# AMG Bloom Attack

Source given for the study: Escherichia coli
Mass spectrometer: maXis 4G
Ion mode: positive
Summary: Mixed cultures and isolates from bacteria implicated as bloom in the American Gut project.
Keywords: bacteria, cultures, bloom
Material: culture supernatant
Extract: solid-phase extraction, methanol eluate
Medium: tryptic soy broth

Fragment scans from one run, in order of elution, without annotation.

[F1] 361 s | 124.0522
| m/z | rel. int. |
|---|---|
| 124.0523 | 999 |
| 116.9375 | 22 |
| 106.0437 | 71 |
| 106.0146 | 12 |
| 105.0394 | 24 |
| 102.9208 | 16 |
| 101.9185 | 16 |
| 96.0164 | 27 |
| 83.0359 | 59 |

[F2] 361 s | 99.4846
| m/z | rel. int. |
|---|---|
| 96.9829 | 999 |
| 87.9975 | 122 |
| 87.9803 | 405 |

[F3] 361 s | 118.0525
| m/z | rel. int. |
|---|---|
| 118.0526 | 999 |
| 96.9144 | 70 |
| 94.9186 | 122 |
| 76.9101 | 52 |

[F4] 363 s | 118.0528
| m/z | rel. int. |
|---|---|
| 118.0521 | 999 |
| 112.9221 | 85 |
| 94.9174 | 339 |
| 76.9098 | 85 |

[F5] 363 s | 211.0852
| m/z | rel. int. |
|---|---|
| 211.0869 | 999 |
| 183.0983 | 29 |
| 183.0704 | 24 |
| 168.0319 | 28 |
| 163.9879 | 28 |
| 154.0300 | 54 |
| 147.0548 | 28 |
| 139.0939 | 29 |
| 138.0882 | 34 |
| 128.0230 | 22 |
| 98.0362 | 47 |
| 86.0705 | 154 |
| 83.0605 | 22 |
| 82.0137 | 26 |

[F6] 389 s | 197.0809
| m/z | rel. int. |
|---|---|
| 197.0811 | 999 |
| 172.9348 | 45 |
| 169.0971 | 104 |
| 154.0379 | 93 |
| 141.1046 | 211 |
| 134.0650 | 43 |
| 125.0360 | 28 |
| 124.0832 | 55 |
| 118.9219 | 88 |
| 116.9465 | 47 |
| 111.0552 | 59 |
| 100.0531 | 50 |

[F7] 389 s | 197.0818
| m/z | rel. int. |
|---|---|
| 197.0812 | 999 |
| 190.9429 | 133 |
| 184.1142 | 112 |
| 169.0925 | 90 |
| 168.1404 | 115 |
| 162.9511 | 65 |
| 154.0377 | 43 |
| 98.0364 | 83 |

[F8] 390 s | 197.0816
| m/z | rel. int. |
|---|---|
| 197.0814 | 999 |
| 178.0958 | 61 |
| 169.0906 | 192 |
| 155.1878 | 43 |
| 154.9299 | 51 |
| 153.0250 | 100 |
| 151.0233 | 69 |
| 144.0082 | 66 |
| 142.1050 | 51 |
| 123.0492 | 61 |
| 115.9400 | 82 |
| 100.0533 | 49 |
| 98.0359 | 49 |

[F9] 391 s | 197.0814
| m/z | rel. int. |
|---|---|
| 197.0803 | 999 |
| 190.8856 | 61 |
| 180.0612 | 223 |
| 169.9079 | 56 |
| 169.0961 | 113 |
| 154.9283 | 59 |
| 154.0386 | 79 |
| 141.0679 | 54 |
| 140.9614 | 59 |
| 137.0394 | 46 |
| 136.0557 | 82 |
| 116.9503 | 49 |
| 100.0592 | 59 |
| 98.0372 | 210 |

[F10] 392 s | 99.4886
| m/z | rel. int. |
|---|---|
| 97.9815 | 170 |
| 96.9860 | 999 |
| 87.9978 | 144 |
| 87.9833 | 213 |

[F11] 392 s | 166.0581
| m/z | rel. int. |
|---|---|
| 166.0578 | 430 |
| 164.0798 | 27 |
| 153.9246 | 53 |
| 150.0430 | 70 |
| 148.0520 | 55 |
| 143.9476 | 58 |
| 142.9350 | 89 |
| 125.0472 | 152 |
| 124.0573 | 999 |
| 122.0575 | 53 |
| 120.0507 | 46 |
| 116.9448 | 46 |
| 84.9425 | 77 |
| 83.0394 | 70 |

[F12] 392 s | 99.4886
| m/z | rel. int. |
|---|---|
| 97.9857 | 212 |
| 96.9860 | 999 |
| 88.9685 | 94 |
| 88.0015 | 94 |
| 87.9822 | 110 |

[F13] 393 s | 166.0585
| m/z | rel. int. |
|---|---|
| 166.0593 | 726 |
| 153.9870 | 109 |
| 149.0394 | 116 |
| 148.0494 | 76 |
| 135.0455 | 102 |
| 126.9372 | 91 |
| 125.0445 | 138 |
| 124.0556 | 999 |
| 123.0643 | 131 |
| 120.0496 | 58 |
| 110.9271 | 51 |
| 108.9483 | 69 |
| 84.9355 | 91 |

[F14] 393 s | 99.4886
| m/z | rel. int. |
|---|---|
| 97.1288 | 85 |
| 96.9865 | 999 |
| 93.9215 | 119 |
| 87.9832 | 527 |
| 74.9201 | 58 |

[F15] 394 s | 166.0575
| m/z | rel. int. |
|---|---|
| 166.0578 | 999 |
| 149.0461 | 51 |
| 139.0895 | 51 |
| 139.0690 | 75 |
| 135.0586 | 56 |
| 125.9343 | 70 |
| 125.0513 | 70 |
| 124.0578 | 740 |
| 124.0079 | 44 |
| 120.0559 | 157 |
| 102.9215 | 51 |
| 95.0529 | 51 |

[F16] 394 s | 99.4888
| m/z | rel. int. |
|---|---|
| 97.9879 | 167 |
| 96.9861 | 999 |
| 87.9836 | 479 |
| 87.8928 | 89 |
| 78.9797 | 126 |
| 74.9178 | 78 |

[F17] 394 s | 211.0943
| m/z | rel. int. |
|---|---|
| 211.0945 | 999 |
| 201.7866 | 54 |
| 185.1079 | 87 |
| 185.0320 | 59 |
| 184.0668 | 52 |
| 156.0873 | 52 |
| 155.1182 | 64 |
| 154.9771 | 66 |
| 153.0288 | 59 |
| 140.9467 | 61 |
| 119.0303 | 54 |
| 99.0607 | 71 |
| 98.0368 | 123 |
| 86.0788 | 144 |

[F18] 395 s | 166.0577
| m/z | rel. int. |
|---|---|
| 166.0598 | 999 |
| 148.0493 | 102 |
| 147.0556 | 57 |
| 125.0424 | 181 |
| 124.0573 | 865 |
| 95.0378 | 178 |
| 84.9320 | 64 |

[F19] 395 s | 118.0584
| m/z | rel. int. |
|---|---|
| 118.0592 | 999 |
| 114.9303 | 51 |
| 113.9286 | 79 |
| 112.9446 | 54 |
| 110.1287 | 44 |
| 105.9880 | 101 |
| 96.9905 | 101 |
| 96.9155 | 70 |
| 94.9200 | 162 |
| 89.9980 | 86 |
| 76.9142 | 165 |
| 75.9077 | 67 |

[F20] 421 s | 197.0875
| m/z | rel. int. |
|---|---|
| 197.0886 | 999 |
| 173.9365 | 61 |
| 172.9336 | 53 |
| 171.9465 | 44 |
| 171.0662 | 53 |
| 153.0394 | 102 |
| 143.9478 | 64 |
| 141.1075 | 108 |
| 118.9186 | 55 |
| 115.9761 | 50 |
| 115.9380 | 50 |
| 113.9192 | 64 |
| 111.0746 | 66 |

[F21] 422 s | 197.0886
| m/z | rel. int. |
|---|---|
| 197.0912 | 999 |
| 180.0323 | 103 |
| 179.0650 | 118 |
| 178.0996 | 100 |
| 169.0901 | 78 |
| 151.0479 | 89 |
| 141.1097 | 86 |
| 137.1087 | 71 |
| 127.0613 | 78 |
| 124.9816 | 86 |
| 116.9482 | 89 |
| 101.0527 | 68 |
| 99.0451 | 86 |
| 98.0397 | 64 |

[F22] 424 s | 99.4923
| m/z | rel. int. |
|---|---|
| 96.9904 | 999 |
| 92.9227 | 63 |
| 88.0129 | 117 |
| 87.9863 | 214 |

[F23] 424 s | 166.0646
| m/z | rel. int. |
|---|---|
| 166.0645 | 700 |
| 148.0825 | 52 |
| 148.0530 | 49 |
| 125.0453 | 320 |
| 124.0611 | 999 |
| 123.0645 | 165 |
| 120.0536 | 52 |
| 109.0535 | 84 |
| 102.9506 | 58 |
| 102.9344 | 64 |
| 84.0282 | 70 |
| 83.0437 | 148 |

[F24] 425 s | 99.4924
| m/z | rel. int. |
|---|---|
| 97.9897 | 100 |
| 97.9742 | 115 |
| 96.9905 | 999 |
| 87.9911 | 217 |
| 84.9314 | 50 |
| 78.9835 | 65 |

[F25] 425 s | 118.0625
| m/z | rel. int. |
|---|---|
| 118.0613 | 999 |
| 112.9315 | 227 |
| 94.9257 | 101 |
| 78.9145 | 54 |
| 76.9183 | 116 |
| 74.9201 | 75 |

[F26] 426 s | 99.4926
| m/z | rel. int. |
|---|---|
| 97.9856 | 75 |
| 96.9894 | 999 |
| 95.9936 | 91 |
| 88.9865 | 69 |
| 87.9876 | 152 |

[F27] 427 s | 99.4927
| m/z | rel. int. |
|---|---|
| 97.9922 | 70 |
| 96.9897 | 999 |
| 92.9259 | 40 |
| 88.9844 | 63 |
| 87.9888 | 183 |
| 79.0036 | 80 |

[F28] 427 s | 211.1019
| m/z | rel. int. |
|---|---|
| 211.1031 | 999 |
| 168.0494 | 118 |
| 167.9998 | 59 |
| 151.9108 | 66 |
| 151.0199 | 59 |
| 148.9132 | 66 |
| 138.1006 | 125 |
| 119.0348 | 62 |
| 114.0426 | 54 |
| 112.0434 | 54 |
| 100.0557 | 57 |
| 98.0330 | 74 |
| 89.0430 | 74 |
| 86.0798 | 190 |

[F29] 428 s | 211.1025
| m/z | rel. int. |
|---|---|
| 211.1030 | 999 |
| 209.0971 | 80 |
| 193.0806 | 47 |
| 183.1151 | 197 |
| 175.0027 | 63 |
| 170.1597 | 53 |
| 154.0479 | 60 |
| 138.0903 | 94 |
| 114.0679 | 190 |
| 109.0162 | 80 |
| 99.0103 | 84 |
| 86.0795 | 341 |

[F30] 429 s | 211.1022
| m/z | rel. int. |
|---|---|
| 211.1040 | 999 |
| 188.9257 | 43 |
| 183.1129 | 33 |
| 171.0329 | 24 |
| 168.0430 | 92 |
| 154.0429 | 41 |
| 140.9201 | 47 |
| 114.0702 | 57 |
| 98.0402 | 33 |
| 86.1093 | 49 |
| 86.0799 | 135 |
| 86.0567 | 39 |

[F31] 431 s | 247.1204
| m/z | rel. int. |
|---|---|
| 199.9567 | 78 |
| 197.9509 | 40 |
| 188.9546 | 40 |
| 177.9526 | 64 |
| 153.9532 | 38 |
| 148.9265 | 62 |
| 148.0587 | 150 |
| 137.9423 | 48 |
| 131.0468 | 33 |
| 125.0617 | 164 |
| 124.0624 | 999 |
| 121.0592 | 83 |
| 120.0590 | 50 |
| 117.0310 | 64 |

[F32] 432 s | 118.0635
| m/z | rel. int. |
|---|---|
| 118.0626 | 999 |
| 114.9562 | 48 |
| 111.9352 | 35 |
| 106.0141 | 54 |
| 94.9196 | 40 |
| 76.9230 | 106 |

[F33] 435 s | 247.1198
| m/z | rel. int. |
|---|---|
| 213.0563 | 80 |
| 206.0819 | 80 |
| 199.9501 | 157 |
| 181.9392 | 63 |
| 164.0621 | 70 |
| 163.9298 | 63 |
| 161.0557 | 77 |
| 158.0652 | 77 |
| 148.0560 | 157 |
| 137.9586 | 67 |
| 135.9450 | 170 |
| 125.0657 | 127 |
| 124.0622 | 999 |
| 82.0118 | 90 |

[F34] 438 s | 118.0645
| m/z | rel. int. |
|---|---|
| 118.0649 | 999 |
| 112.9353 | 29 |
| 112.9227 | 21 |
| 104.9202 | 26 |
| 101.9260 | 37 |
| 94.9248 | 146 |
| 76.9196 | 180 |

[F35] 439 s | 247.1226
| m/z | rel. int. |
|---|---|
| 235.9663 | 92 |
| 229.0617 | 75 |
| 229.0263 | 92 |
| 221.1050 | 112 |
| 206.1048 | 95 |
| 205.7941 | 116 |
| 204.0793 | 82 |
| 188.9621 | 68 |
| 163.0566 | 65 |
| 160.9619 | 92 |
| 148.0622 | 119 |
| 137.0408 | 89 |
| 125.0680 | 58 |
| 124.0636 | 999 |

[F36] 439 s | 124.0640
| m/z | rel. int. |
|---|---|
| 124.0638 | 999 |
| 116.9476 | 9 |
| 107.0364 | 11 |
| 84.0473 | 20 |
| 84.0245 | 10 |
| 83.0435 | 62 |

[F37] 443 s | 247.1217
| m/z | rel. int. |
|---|---|
| 245.0827 | 61 |
| 229.0967 | 64 |
| 222.9600 | 61 |
| 213.1156 | 107 |
| 206.1020 | 74 |
| 199.9523 | 140 |
| 193.0110 | 84 |
| 169.0929 | 61 |
| 166.0768 | 61 |
| 165.0875 | 74 |
| 124.0644 | 999 |
| 123.0704 | 69 |
| 107.0013 | 74 |
| 83.0440 | 61 |

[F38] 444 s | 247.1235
| m/z | rel. int. |
|---|---|
| 247.1244 | 69 |
| 206.0753 | 119 |
| 205.0216 | 69 |
| 199.9503 | 66 |
| 181.9365 | 66 |
| 174.0774 | 78 |
| 166.0596 | 75 |
| 165.0816 | 88 |
| 162.8784 | 66 |
| 159.0623 | 69 |
| 148.0624 | 294 |
| 125.0718 | 110 |
| 124.0640 | 999 |
| 83.0426 | 75 |

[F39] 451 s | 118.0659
| m/z | rel. int. |
|---|---|
| 118.0648 | 999 |
| 112.9357 | 62 |
| 106.9955 | 93 |
| 105.9957 | 77 |
| 96.9902 | 74 |
| 94.9280 | 53 |
| 89.0245 | 65 |
| 76.9204 | 71 |
| 74.9263 | 62 |

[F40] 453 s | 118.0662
| m/z | rel. int. |
|---|---|
| 118.0656 | 999 |
| 112.9341 | 69 |
| 104.9237 | 72 |
| 100.0579 | 57 |
| 96.9927 | 55 |
| 94.9254 | 100 |
| 76.9212 | 103 |

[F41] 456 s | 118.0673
| m/z | rel. int. |
|---|---|
| 118.0655 | 999 |
| 114.9607 | 55 |
| 112.9389 | 51 |
| 112.0014 | 44 |
| 104.9319 | 47 |
| 103.9346 | 38 |
| 100.0202 | 47 |
| 94.9252 | 161 |
| 85.0261 | 66 |
| 76.9205 | 104 |
| 75.0412 | 63 |

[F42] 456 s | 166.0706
| m/z | rel. int. |
|---|---|
| 166.0743 | 524 |
| 149.0647 | 88 |
| 149.0430 | 77 |
| 148.0609 | 168 |
| 140.0335 | 71 |
| 139.0963 | 56 |
| 129.9290 | 71 |
| 126.0458 | 62 |
| 125.0682 | 44 |
| 124.1045 | 77 |
| 124.0659 | 999 |
| 122.0801 | 62 |
| 122.0634 | 77 |
| 120.0592 | 118 |

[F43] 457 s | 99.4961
| m/z | rel. int. |
|---|---|
| 97.9921 | 311 |
| 96.9940 | 999 |
| 95.9922 | 149 |
| 92.9304 | 60 |
| 88.9894 | 98 |
| 87.9899 | 297 |

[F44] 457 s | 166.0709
| m/z | rel. int. |
|---|---|
| 166.0692 | 999 |
| 150.0436 | 64 |
| 149.9836 | 56 |
| 148.0623 | 48 |
| 139.0996 | 75 |
| 125.0665 | 252 |
| 124.0658 | 986 |
| 123.0691 | 51 |
| 120.0603 | 145 |
| 120.0455 | 91 |
| 119.9555 | 46 |
| 109.0564 | 83 |
| 107.0351 | 56 |
| 106.0468 | 56 |

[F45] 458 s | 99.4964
| m/z | rel. int. |
|---|---|
| 97.9916 | 200 |
| 97.0235 | 70 |
| 96.9939 | 999 |
| 87.9882 | 232 |
| 84.0277 | 80 |
| 78.9849 | 115 |

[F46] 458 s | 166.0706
| m/z | rel. int. |
|---|---|
| 166.0702 | 580 |
| 164.0791 | 70 |
| 149.0458 | 72 |
| 139.0597 | 51 |
| 136.0771 | 70 |
| 127.0679 | 108 |
| 126.0557 | 58 |
| 125.0713 | 75 |
| 125.0479 | 55 |
| 124.0654 | 999 |
| 109.0590 | 58 |
| 106.0466 | 70 |
| 98.0431 | 55 |
| 83.0471 | 128 |

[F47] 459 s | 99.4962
| m/z | rel. int. |
|---|---|
| 99.4961 | 551 |
| 96.9936 | 999 |
| 90.4891 | 115 |
| 87.9877 | 180 |

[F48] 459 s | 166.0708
| m/z | rel. int. |
|---|---|
| 166.0735 | 701 |
| 140.0163 | 59 |
| 126.0553 | 174 |
| 125.0544 | 176 |
| 124.0666 | 999 |
| 123.0487 | 45 |
| 120.0369 | 82 |
| 106.0430 | 55 |
| 84.1080 | 30 |

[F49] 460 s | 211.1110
| m/z | rel. int. |
|---|---|
| 211.1105 | 999 |
| 195.0391 | 107 |
| 183.1196 | 180 |
| 169.1001 | 73 |
| 168.0503 | 231 |
| 154.0491 | 117 |
| 150.0458 | 145 |
| 135.0591 | 73 |
| 129.0731 | 66 |
| 114.0728 | 79 |
| 98.0458 | 89 |
| 86.0826 | 420 |
| 82.0546 | 98 |

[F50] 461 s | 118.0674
| m/z | rel. int. |
|---|---|
| 118.0673 | 999 |
| 98.9460 | 59 |
| 94.9259 | 124 |
| 76.9396 | 72 |
| 76.0225 | 108 |

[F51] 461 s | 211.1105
| m/z | rel. int. |
|---|---|
| 211.1110 | 999 |
| 192.0375 | 84 |
| 184.0639 | 84 |
| 155.1309 | 64 |
| 155.0573 | 76 |
| 154.0503 | 201 |
| 119.0365 | 124 |
| 98.0439 | 241 |
| 86.0789 | 317 |
| 81.0543 | 52 |

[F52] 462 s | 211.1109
| m/z | rel. int. |
|---|---|
| 211.1107 | 999 |
| 194.0913 | 47 |
| 183.1202 | 189 |
| 168.0474 | 31 |
| 155.0510 | 135 |
| 152.0553 | 42 |
| 151.0638 | 44 |
| 139.1086 | 52 |
| 138.0971 | 57 |
| 134.9207 | 34 |
| 110.0356 | 73 |
| 99.0461 | 57 |
| 86.0841 | 62 |

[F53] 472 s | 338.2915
| m/z | rel. int. |
|---|---|
| 338.2926 | 999 |
| 321.2693 | 223 |
| 303.2612 | 188 |
| 269.2233 | 99 |
| 170.1330 | 134 |
| 153.1072 | 147 |
| 126.1144 | 109 |
| 115.0722 | 115 |
| 114.0743 | 137 |
| 111.1012 | 137 |
| 111.0670 | 182 |
| 109.0862 | 115 |
| 97.0855 | 284 |
| 97.0479 | 105 |

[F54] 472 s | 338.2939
| m/z | rel. int. |
|---|---|
| 338.2939 | 999 |
| 321.2705 | 219 |
| 321.2401 | 106 |
| 304.7848 | 127 |
| 303.2584 | 250 |
| 227.0678 | 127 |
| 210.0877 | 110 |
| 177.1238 | 106 |
| 170.1325 | 198 |
| 127.0956 | 130 |
| 111.1025 | 311 |
| 97.0870 | 233 |
| 97.0524 | 175 |
| 83.0723 | 263 |

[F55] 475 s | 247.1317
| m/z | rel. int. |
|---|---|
| 214.0564 | 81 |
| 205.9061 | 61 |
| 201.9533 | 63 |
| 188.0955 | 104 |
| 180.0844 | 63 |
| 166.0839 | 71 |
| 148.0656 | 142 |
| 147.0670 | 76 |
| 125.0720 | 185 |
| 124.0997 | 104 |
| 124.0702 | 999 |
| 123.0724 | 81 |
| 107.9528 | 81 |
| 107.9376 | 66 |

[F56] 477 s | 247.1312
| m/z | rel. int. |
|---|---|
| 208.0983 | 67 |
| 207.1034 | 44 |
| 204.9622 | 52 |
| 189.0860 | 54 |
| 185.8723 | 86 |
| 165.0626 | 62 |
| 148.0701 | 119 |
| 145.9454 | 44 |
| 138.0356 | 67 |
| 125.0653 | 44 |
| 124.0692 | 999 |
| 121.0671 | 52 |
| 107.9538 | 145 |
| 80.9324 | 67 |

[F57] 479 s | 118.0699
| m/z | rel. int. |
|---|---|
| 118.0700 | 999 |
| 113.9288 | 65 |
| 112.9430 | 41 |
| 98.9436 | 49 |
| 94.9241 | 65 |
| 77.9329 | 61 |
| 76.9195 | 131 |
| 75.0446 | 49 |

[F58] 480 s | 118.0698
| m/z | rel. int. |
|---|---|
| 118.0700 | 999 |
| 114.9702 | 69 |
| 112.9405 | 94 |
| 106.0559 | 73 |
| 102.9284 | 121 |
| 94.9288 | 194 |

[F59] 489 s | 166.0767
| m/z | rel. int. |
|---|---|
| 166.0774 | 999 |
| 149.0483 | 54 |
| 148.0683 | 46 |
| 137.0923 | 36 |
| 136.0324 | 35 |
| 126.0926 | 27 |
| 125.0747 | 75 |
| 125.0556 | 63 |
| 124.0711 | 870 |
| 122.0667 | 42 |
| 109.0606 | 33 |
| 107.0509 | 42 |
| 101.9337 | 30 |
| 84.0320 | 44 |

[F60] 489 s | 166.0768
| m/z | rel. int. |
|---|---|
| 166.0773 | 894 |
| 148.0627 | 34 |
| 148.0087 | 44 |
| 138.0819 | 45 |
| 126.0457 | 34 |
| 125.0585 | 89 |
| 124.0986 | 37 |
| 124.0715 | 999 |
| 123.0841 | 36 |
| 109.0630 | 41 |
| 108.0437 | 39 |
| 107.0713 | 58 |
| 82.9353 | 60 |
| 80.9379 | 42 |

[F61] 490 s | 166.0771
| m/z | rel. int. |
|---|---|
| 166.0770 | 999 |
| 150.0478 | 81 |
| 148.0679 | 53 |
| 140.0666 | 51 |
| 137.0904 | 91 |
| 126.0823 | 51 |
| 125.0765 | 113 |
| 125.0556 | 43 |
| 124.0714 | 641 |
| 123.0588 | 55 |
| 118.0504 | 48 |
| 109.0210 | 43 |
| 84.0334 | 98 |
| 83.0497 | 39 |

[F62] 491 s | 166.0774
| m/z | rel. int. |
|---|---|
| 166.0774 | 999 |
| 150.9284 | 29 |
| 149.0747 | 39 |
| 148.0692 | 44 |
| 139.1069 | 69 |
| 139.0765 | 55 |
| 126.0752 | 35 |
| 126.0543 | 32 |
| 125.0451 | 29 |
| 124.0718 | 997 |
| 124.0242 | 33 |
| 120.0658 | 96 |
| 107.0528 | 45 |
| 83.0478 | 52 |

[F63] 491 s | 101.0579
| m/z | rel. int. |
|---|---|
| 101.0590 | 999 |
| 97.9986 | 106 |
| 74.9265 | 92 |

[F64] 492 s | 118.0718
| m/z | rel. int. |
|---|---|
| 118.0720 | 999 |
| 115.9455 | 62 |
| 112.9430 | 91 |
| 76.9216 | 243 |

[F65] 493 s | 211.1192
| m/z | rel. int. |
|---|---|
| 211.1177 | 999 |
| 194.0921 | 50 |
| 194.0450 | 64 |
| 193.0497 | 114 |
| 184.0895 | 95 |
| 183.1281 | 104 |
| 168.0530 | 123 |
| 151.0441 | 104 |
| 145.0472 | 82 |
| 124.0744 | 104 |
| 119.0441 | 241 |
| 97.0877 | 114 |
| 85.0255 | 109 |

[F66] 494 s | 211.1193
| m/z | rel. int. |
|---|---|
| 211.1185 | 999 |
| 183.0871 | 94 |
| 170.1740 | 60 |
| 169.0589 | 101 |
| 168.1521 | 67 |
| 168.0577 | 146 |
| 167.1380 | 52 |
| 156.0631 | 90 |
| 154.0566 | 157 |
| 115.0771 | 71 |
| 110.0429 | 82 |
| 86.0868 | 67 |

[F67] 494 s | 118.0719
| m/z | rel. int. |
|---|---|
| 118.0723 | 999 |
| 112.9386 | 44 |
| 94.9307 | 46 |

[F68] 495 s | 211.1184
| m/z | rel. int. |
|---|---|
| 211.1192 | 999 |
| 183.1273 | 153 |
| 173.0243 | 134 |
| 168.0554 | 79 |
| 155.1377 | 89 |
| 151.0422 | 74 |
| 150.0585 | 153 |
| 131.0412 | 94 |
| 119.0473 | 287 |
| 114.0780 | 178 |
| 98.0460 | 208 |
| 95.0489 | 109 |
| 86.0866 | 104 |

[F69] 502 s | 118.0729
| m/z | rel. int. |
|---|---|
| 118.0725 | 999 |
| 114.9448 | 64 |
| 104.9262 | 59 |
| 95.9451 | 43 |
| 76.9239 | 109 |

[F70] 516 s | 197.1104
| m/z | rel. int. |
|---|---|
| 197.1138 | 999 |
| 169.1217 | 135 |
| 156.1626 | 111 |
| 153.9760 | 80 |
| 151.0542 | 119 |
| 144.0662 | 92 |
| 141.1295 | 72 |
| 137.1151 | 88 |
| 126.0285 | 84 |
| 116.1166 | 111 |
| 109.0612 | 155 |
| 98.0488 | 147 |
| 83.0744 | 84 |
| 80.9403 | 92 |

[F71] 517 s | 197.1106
| m/z | rel. int. |
|---|---|
| 197.1109 | 999 |
| 169.1152 | 123 |
| 156.1628 | 89 |
| 154.0867 | 82 |
| 137.0931 | 89 |
| 136.0760 | 89 |
| 131.0469 | 65 |
| 125.0679 | 61 |
| 96.0365 | 109 |
| 80.9381 | 89 |

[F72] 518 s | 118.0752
| m/z | rel. int. |
|---|---|
| 118.0757 | 999 |
| 112.9481 | 127 |
| 106.0035 | 43 |
| 94.9374 | 57 |

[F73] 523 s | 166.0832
| m/z | rel. int. |
|---|---|
| 166.0833 | 927 |
| 148.0733 | 213 |
| 138.0970 | 41 |
| 125.0805 | 74 |
| 125.0592 | 57 |
| 124.0755 | 999 |
| 107.0520 | 50 |
| 96.0710 | 40 |
| 95.0506 | 30 |
| 84.0688 | 27 |
| 84.0351 | 43 |
| 83.0520 | 55 |
| 81.0324 | 28 |
| 80.9446 | 33 |

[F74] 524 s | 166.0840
| m/z | rel. int. |
|---|---|
| 166.0834 | 999 |
| 149.0614 | 62 |
| 148.0647 | 57 |
| 125.0797 | 99 |
| 125.0617 | 68 |
| 124.0762 | 620 |
| 123.0736 | 21 |
| 107.9998 | 38 |
| 107.9559 | 23 |
| 107.0537 | 28 |
| 96.0678 | 21 |
| 84.0370 | 25 |
| 83.0595 | 26 |
| 82.9355 | 17 |

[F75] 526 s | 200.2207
| m/z | rel. int. |
|---|---|
| 200.2208 | 999 |
| 176.9758 | 56 |
| 159.0779 | 65 |
| 155.9616 | 56 |
| 133.9595 | 51 |
| 132.9751 | 56 |
| 128.0663 | 42 |
| 90.9669 | 49 |
| 82.9331 | 44 |

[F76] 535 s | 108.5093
| m/z | rel. int. |
|---|---|
| 108.5122 | 999 |
| 102.5699 | 699 |

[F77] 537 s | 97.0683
| m/z | rel. int. |
|---|---|
| 97.0689 | 999 |
| 96.0393 | 65 |

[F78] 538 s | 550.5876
| m/z | rel. int. |
|---|---|
| 550.5881 | 999 |
| 536.9632 | 8 |
| 499.2973 | 7 |
| 400.9851 | 11 |
| 364.7363 | 8 |
| 349.1064 | 11 |
| 299.3270 | 23 |
| 298.3267 | 125 |
| 296.3198 | 13 |
| 216.8962 | 8 |
| 190.8897 | 15 |
| 187.0937 | 11 |
| 107.9610 | 8 |
| 80.9447 | 10 |

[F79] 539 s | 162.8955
| m/z | rel. int. |
|---|---|
| 149.0969 | 749 |
| 148.9134 | 999 |
| 148.0579 | 843 |
| 137.1011 | 718 |
| 131.0615 | 624 |
| 124.0818 | 843 |
| 122.0804 | 656 |
| 120.0463 | 656 |

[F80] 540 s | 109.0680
| m/z | rel. int. |
|---|---|
| 109.0676 | 999 |
| 106.0084 | 52 |
| 97.0021 | 44 |

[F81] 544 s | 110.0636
| m/z | rel. int. |
|---|---|
| 110.0634 | 999 |
| 107.0043 | 67 |
| 106.0054 | 214 |
| 98.0018 | 64 |
| 97.9821 | 78 |
| 97.0048 | 51 |
| 88.9967 | 67 |
| 87.9995 | 175 |
| 83.0555 | 51 |

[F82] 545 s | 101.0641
| m/z | rel. int. |
|---|---|
| 101.0966 | 38 |
| 101.0646 | 999 |

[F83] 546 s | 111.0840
| m/z | rel. int. |
|---|---|
| 111.0831 | 999 |
| 106.0087 | 461 |
| 98.0019 | 154 |
| 97.0032 | 520 |
| 93.0365 | 133 |
| 87.9992 | 356 |

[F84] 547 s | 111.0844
| m/z | rel. int. |
|---|---|
| 111.0836 | 999 |
| 107.0033 | 75 |
| 106.0061 | 264 |
| 97.0046 | 519 |
| 88.9944 | 75 |
| 87.9960 | 75 |
| 79.9910 | 127 |
| 78.9960 | 78 |

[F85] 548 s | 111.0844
| m/z | rel. int. |
|---|---|
| 111.0854 | 999 |
| 107.0060 | 181 |
| 106.0068 | 208 |
| 97.0049 | 205 |

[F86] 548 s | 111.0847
| m/z | rel. int. |
|---|---|
| 111.0848 | 999 |
| 107.0021 | 26 |
| 106.0074 | 268 |
| 101.0023 | 59 |
| 100.0075 | 40 |
| 97.9989 | 158 |
| 97.0688 | 29 |
| 97.0023 | 242 |
| 94.0549 | 51 |
| 93.0362 | 32 |
| 87.9942 | 66 |

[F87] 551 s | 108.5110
| m/z | rel. int. |
|---|---|
| 92.0420 | 911 |
| 88.9939 | 764 |
| 82.0598 | 999 |

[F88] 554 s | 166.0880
| m/z | rel. int. |
|---|---|
| 166.0886 | 999 |
| 149.1025 | 20 |
| 149.0783 | 31 |
| 149.0558 | 20 |
| 148.1003 | 24 |
| 148.0779 | 41 |
| 136.0806 | 20 |
| 125.0743 | 66 |
| 124.0797 | 666 |
| 123.0802 | 19 |
| 120.0567 | 28 |
| 109.0698 | 19 |
| 107.0569 | 31 |
| 84.0398 | 125 |

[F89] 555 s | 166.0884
| m/z | rel. int. |
|---|---|
| 166.0882 | 999 |
| 148.0801 | 101 |
| 140.0501 | 23 |
| 131.0529 | 24 |
| 127.0332 | 23 |
| 125.0733 | 87 |
| 124.0793 | 856 |
| 124.0495 | 34 |
| 124.0318 | 51 |
| 123.0794 | 27 |
| 109.0724 | 23 |
| 107.0532 | 34 |
| 84.0373 | 34 |
| 80.9418 | 41 |

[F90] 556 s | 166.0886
| m/z | rel. int. |
|---|---|
| 166.0884 | 999 |
| 149.0938 | 36 |
| 148.0784 | 99 |
| 140.1203 | 22 |
| 126.0858 | 23 |
| 125.0765 | 94 |
| 124.0793 | 844 |
| 124.0493 | 60 |
| 122.0904 | 24 |
| 106.0603 | 18 |
| 97.0646 | 21 |
| 84.0440 | 60 |
| 81.0345 | 40 |
| 80.9389 | 23 |

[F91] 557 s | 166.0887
| m/z | rel. int. |
|---|---|
| 166.0880 | 999 |
| 149.1004 | 30 |
| 149.0671 | 35 |
| 148.0796 | 71 |
| 139.1155 | 42 |
| 137.0989 | 30 |
| 125.0756 | 134 |
| 124.0789 | 908 |
| 120.0754 | 32 |
| 109.0695 | 68 |
| 107.0586 | 55 |
| 84.0396 | 104 |
| 80.9455 | 39 |
| 80.8864 | 28 |
